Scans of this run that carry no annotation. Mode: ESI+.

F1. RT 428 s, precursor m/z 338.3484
Abundant	321.212
Less abundant	56.965; 112.991; 127.005; 322.215
Low abundance	97.968; 110.976; 128.990; 216.060

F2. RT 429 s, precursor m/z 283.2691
Abundant	69.070; 79.054; 81.071; 83.085; 93.070; 95.086; 97.065; 107.086
Less abundant	67.054; 71.085; 77.038; 83.048; 91.054; 97.102; 109.101; 111.080; 111.117; 121.102; 125.097; 135.116; 149.133
Low abundance	105.069; 108.089; 123.117; 139.112; 163.150; 167.141; 177.167

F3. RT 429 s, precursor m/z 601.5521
Abundant	247.243; 265.253; 283.264
Less abundant	121.101; 125.097; 129.091; 135.117; 139.112; 149.133; 153.127; 167.144; 171.137; 177.164; 181.160; 185.154; 195.174; 227.202; 248.246; 266.258; 284.267
Low abundance	81.071; 85.102; 97.103; 143.106; 163.148; 191.178; 199.170; 213.184

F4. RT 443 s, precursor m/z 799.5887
Abundant	355.264
Less abundant	356.266; 727.535
Low abundance	319.241; 337.249; 353.249; 357.272; 373.270; 374.276; 388.868; 709.535; 710.524; 728.535; 745.543; 746.555; 763.558

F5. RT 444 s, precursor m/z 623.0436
Abundant	540.008
Less abundant	331.951; 351.960; 393.969; 413.975; 415.973; 455.987; 475.994; 477.988; 541.010; 558.020
Low abundance	289.946; 290.925; 291.940; 478.984; 494.007

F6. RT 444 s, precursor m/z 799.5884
Abundant	355.263
Less abundant	356.269; 373.276; 745.543
Low abundance	99.044; 123.117; 226.951; 337.252; 357.281; 709.524; 710.526; 727.519; 728.538; 729.555

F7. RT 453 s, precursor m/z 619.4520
Abundant	540.007
Less abundant	331.955; 393.971; 415.969; 455.989; 475.997; 477.987; 541.005; 558.018
Low abundance	125.994; 232.924; 248.916; 287.943; 290.932; 310.929; 329.955; 351.960; 352.942; 353.954; 371.965; 395.967; 413.927; 413.974; 416.963; 457.986; 478.996; 519.992; 559.015

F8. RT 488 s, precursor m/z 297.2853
Abundant	69.070; 79.055; 81.070; 83.085; 93.070; 95.086; 97.064; 107.086; 121.100; 135.117
Less abundant	67.055; 77.039; 91.054; 97.103; 109.101; 111.081; 111.115; 125.095; 163.147
Low abundance	73.064; 82.073; 94.073; 99.080; 108.089; 136.120; 139.111; 149.133; 247.240

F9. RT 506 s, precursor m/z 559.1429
Abundant	286.008; 288.010; 299.068; 302.061; 356.071

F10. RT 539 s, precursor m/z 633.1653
Abundant	630.477
Less abundant	166.098; 290.162; 404.733; 629.469; 631.473

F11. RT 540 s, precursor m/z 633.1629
Abundant	223.063; 285.012; 629.477; 630.482
Less abundant	225.053; 355.067; 357.069; 358.066; 361.030; 373.097; 553.560; 616.739; 631.481

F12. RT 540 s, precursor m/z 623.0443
Abundant	540.006
Less abundant	393.971; 413.980; 415.972; 455.989; 475.995; 477.993; 558.017
Low abundance	285.008; 289.942; 291.942; 299.057; 331.948; 351.958; 355.067; 373.969; 476.994; 478.986; 541.005; 559.021; 620.406

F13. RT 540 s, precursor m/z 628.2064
Abundant	223.065; 355.071
Less abundant	73.048; 140.069; 167.056; 224.067; 225.043; 281.053; 285.010; 286.010; 297.080; 299.065; 300.064; 303.021; 341.020; 356.071; 358.072; 359.026; 371.103; 372.111; 429.088
Low abundance	149.048; 266.996; 268.007; 284.818; 304.021; 357.068

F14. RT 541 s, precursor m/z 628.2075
Abundant	223.064; 355.070
Less abundant	73.046; 149.044; 168.053; 224.069; 225.041; 281.053; 283.042; 285.007; 299.063; 300.063; 301.064; 341.014; 356.074; 357.071; 359.025; 372.108; 430.087
Low abundance	226.047; 273.122; 319.226; 342.013; 360.033; 371.099; 414.842; 589.381; 625.061

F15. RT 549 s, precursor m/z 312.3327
Abundant	88.076; 102.091
Less abundant	69.073; 93.070; 100.076; 111.117; 116.105; 139.113; 144.137; 160.957; 214.224; 268.299

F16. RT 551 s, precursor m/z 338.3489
Abundant	69.070; 83.086; 93.071; 95.085; 97.102; 100.076
Less abundant	67.055; 71.086; 72.081; 79.054; 81.070; 83.051; 85.102; 86.062; 91.053; 97.065; 107.085; 109.101; 111.081; 111.117; 114.091; 121.101; 123.115; 125.096; 128.107; 135.117; 149.133; 296.332

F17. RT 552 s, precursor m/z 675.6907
Abundant	338.342
Less abundant	303.305; 321.316; 339.345
Low abundance	83.086; 95.085; 97.101; 100.076; 109.102; 111.117; 114.090; 121.101; 123.117; 128.106; 135.118; 142.123; 149.133; 156.138; 163.148; 170.156; 177.164; 198.189; 226.215; 240.231; 254.249; 304.310; 322.318; 340.348

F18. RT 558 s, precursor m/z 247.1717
Abundant	124.087
Less abundant	83.060; 148.084
Low abundance	66.034; 88.076; 107.059; 165.111

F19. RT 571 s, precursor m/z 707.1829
Abundant	299.065; 355.072; 357.071; 361.029
Less abundant	69.034; 184.886; 225.061; 281.066; 297.082; 306.930; 342.006; 356.069; 359.028; 371.093; 372.106; 373.098; 431.098; 446.736; 447.128; 704.537

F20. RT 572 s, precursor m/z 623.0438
Abundant	540.007
Less abundant	393.974; 413.975; 415.971; 455.986; 457.983; 475.997; 477.993; 558.016
Low abundance	125.992; 289.942; 290.926; 331.956; 351.962; 354.937; 395.964; 411.988; 478.982; 541.011; 559.024

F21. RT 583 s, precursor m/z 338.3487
Abundant	69.070; 83.086; 95.086; 97.101; 121.100; 135.118
Less abundant	67.054; 71.084; 79.054; 81.069; 83.050; 86.061; 86.099; 93.070; 97.065; 100.075; 107.083; 109.102; 111.079; 111.117; 114.091; 114.127; 123.116; 125.096; 128.107; 142.121; 149.131; 296.333

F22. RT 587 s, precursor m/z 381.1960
Abundant	340.358
Less abundant	341.359
Low abundance	80.949; 149.022; 309.127; 379.167

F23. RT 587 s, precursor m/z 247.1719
Abundant	124.087
Less abundant	107.060; 148.087
Low abundance	59.931; 66.032; 158.992

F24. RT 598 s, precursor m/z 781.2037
Abundant	355.069; 356.072; 357.070; 371.106
Less abundant	73.047; 149.047; 223.063; 224.065; 225.063; 267.001; 281.049; 285.006; 299.065; 301.060; 341.020; 342.781; 359.029; 360.029; 361.027; 362.024; 372.102; 373.093; 374.099; 395.254; 429.089; 430.097; 431.087; 447.120

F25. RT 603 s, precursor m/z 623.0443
Abundant	540.004
Less abundant	393.967; 455.991; 475.993; 477.990; 541.010; 558.013
Low abundance	197.081; 289.945; 291.937; 351.960; 353.953; 391.970; 395.973; 413.976; 415.976; 457.981

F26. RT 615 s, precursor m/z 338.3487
Abundant	69.070; 81.070; 83.085; 97.101; 111.080; 135.117
Less abundant	67.054; 71.086; 72.081; 79.056; 86.060; 86.097; 93.070; 95.085; 97.065; 100.076; 102.094; 107.086; 109.101; 111.118; 114.091; 121.101; 125.095; 128.107; 139.110; 149.132; 163.150; 296.331

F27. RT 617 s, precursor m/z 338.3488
Abundant	69.070; 81.070; 83.086; 95.086; 97.102; 121.102
Less abundant	67.053; 71.085; 72.045; 79.054; 85.101; 86.059; 91.054; 93.070; 97.065; 100.075; 107.085; 109.102; 111.081; 114.091; 125.095; 135.116; 149.131; 163.144; 296.331
Low abundance	83.049; 142.121; 256.266

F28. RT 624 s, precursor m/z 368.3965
Abundant	88.075
Less abundant	69.069; 83.086; 97.101; 110.075; 116.107; 123.042; 163.152; 284.291

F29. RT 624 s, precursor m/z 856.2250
Abundant	355.070; 356.073; 357.072; 371.102
Less abundant	223.064; 224.070; 225.058; 287.013; 297.087; 298.081; 299.069; 300.064; 301.055; 358.072; 359.034; 360.034; 361.024; 372.101; 373.097; 374.099; 375.098; 429.086; 430.085; 431.089; 445.125; 446.117; 447.117; 448.107

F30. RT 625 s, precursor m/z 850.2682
Abundant	355.069; 371.102
Less abundant	223.064; 281.048; 297.083; 299.063; 356.070; 357.068; 359.030; 372.100; 373.100; 429.087; 430.090; 445.119; 446.122
Low abundance	167.056; 225.055; 285.011; 300.065; 301.059; 341.017; 358.070; 360.028; 361.027; 431.083; 432.093; 447.122; 503.105

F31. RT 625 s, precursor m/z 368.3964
Abundant	71.088; 83.084; 88.076; 102.093; 114.090; 123.118; 309.130
Less abundant	79.055; 200.205; 267.002

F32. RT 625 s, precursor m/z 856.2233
Abundant	355.071; 356.069; 357.069; 371.102; 372.101; 373.101
Less abundant	190.900; 223.065; 226.064; 281.050; 285.015; 297.086; 299.062; 300.065; 343.035; 358.076; 359.026; 359.059; 361.028; 374.095; 429.091; 430.087; 431.089; 433.088; 447.121; 505.118
Low abundance	167.057; 737.655

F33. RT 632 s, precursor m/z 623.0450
Abundant	540.004
Less abundant	413.978; 455.985; 475.994; 477.993; 541.009; 558.017
Low abundance	291.941; 311.949; 351.962; 393.968; 415.972; 457.976; 478.993; 559.019; 602.023; 619.438

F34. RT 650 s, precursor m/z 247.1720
Abundant	124.087
Less abundant	66.034; 107.061; 125.090; 148.087
Low abundance	118.969; 149.960

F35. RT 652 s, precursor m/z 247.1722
Abundant	124.087
Less abundant	83.060; 148.088
Low abundance	80.947; 107.060; 125.094; 135.975

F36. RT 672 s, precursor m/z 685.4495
Abundant	90.977; 158.967; 226.953
Less abundant	162.057; 181.945; 216.925; 235.131; 237.114; 251.124; 252.970; 323.148; 329.182; 611.927; 683.281; 683.423

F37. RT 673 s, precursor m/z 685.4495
Abundant	685.436

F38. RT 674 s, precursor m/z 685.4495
Abundant	685.436

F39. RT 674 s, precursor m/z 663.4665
Abundant	495.271; 551.330; 607.390
Less abundant	439.211; 496.273; 552.331; 553.335; 608.401
Low abundance	80.950; 121.064; 139.076; 149.018; 156.987; 158.967; 226.951; 363.164; 383.134; 427.198; 440.215; 477.244; 497.263; 609.401

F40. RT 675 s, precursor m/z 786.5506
Abundant	124.088
Less abundant	122.095; 495.275; 551.328; 607.390; 663.453; 664.469
Low abundance	123.101; 125.090; 158.961; 216.924; 218.924; 226.951; 311.161; 329.168; 496.272; 554.330; 608.391; 609.397; 783.198; 783.404; 783.735; 784.155; 784.675

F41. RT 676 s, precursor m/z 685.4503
Abundant	685.436

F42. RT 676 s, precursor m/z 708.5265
Abundant	551.328; 607.389; 608.393; 663.453
Less abundant	495.268; 496.263; 552.332; 664.460
Low abundance	122.038; 371.152; 381.193; 439.216; 447.236; 467.328; 553.336; 665.449

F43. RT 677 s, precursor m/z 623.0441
Abundant	540.001
Less abundant	90.976; 132.985; 158.963; 175.033; 265.100; 291.941; 311.159; 354.939; 413.983; 415.973; 455.990; 475.995; 558.016; 620.526; 621.448; 621.515

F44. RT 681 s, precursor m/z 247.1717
Abundant	124.087
Less abundant	83.061; 148.088
Low abundance	107.061; 125.090; 149.087; 165.116

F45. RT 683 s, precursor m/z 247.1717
Abundant	124.087
Less abundant	83.061; 107.059; 148.087
Low abundance	125.090; 135.974

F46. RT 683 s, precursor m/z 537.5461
Abundant	282.279
Less abundant	90.977; 281.296; 283.286; 299.305
Low abundance	123.079; 151.081; 158.964; 163.074; 274.802; 300.308; 310.319; 318.791; 319.184; 335.143; 351.177; 432.984; 535.254

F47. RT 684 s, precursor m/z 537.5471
Abundant	282.280
Less abundant	90.977; 281.296; 283.282; 299.304
Low abundance	158.965; 162.998; 204.985; 207.099; 237.110; 251.127; 265.099; 300.316; 301.305; 311.141; 318.795; 363.793

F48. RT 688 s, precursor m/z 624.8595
Abundant	622.029
Less abundant	623.037
Low abundance	140.975; 200.951; 216.922; 226.951; 265.100; 307.035; 355.070; 450.247; 540.000; 558.937

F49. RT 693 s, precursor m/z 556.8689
Abundant	216.924; 226.951
Less abundant	125.023; 137.061; 158.964; 198.998; 218.919; 237.111; 253.105; 267.119; 284.961; 323.144; 381.188; 418.984; 425.214; 514.995; 555.265; 555.321

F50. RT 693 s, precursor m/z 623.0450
Abundant	90.976; 216.925; 540.009
Less abundant	195.098; 205.051; 209.078; 226.950; 242.950; 264.859; 287.083; 318.222; 393.968; 413.978; 415.979; 475.990; 477.990; 558.014; 621.373

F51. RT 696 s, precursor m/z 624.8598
Abundant	622.028
Less abundant	216.924; 226.949; 623.028
Low abundance	90.977; 132.984; 158.964; 209.081; 252.125; 252.881; 351.177; 365.192; 540.003; 559.129; 579.267; 622.373

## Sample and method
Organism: Homo sapiens
MS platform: maXis
Preparation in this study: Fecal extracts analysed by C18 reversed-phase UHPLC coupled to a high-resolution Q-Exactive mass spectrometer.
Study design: Untargeted metabolomics of human fecal samples from people with inflammatory bowel disease (Crohn's disease, ulcerative colitis) and healthy people, to relate metabolite profiles to disease group and severity. Runs include extraction blanks, no-injection blanks and standard mixes.
This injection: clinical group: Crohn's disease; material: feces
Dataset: IBD Severity Part 2 Human Samples
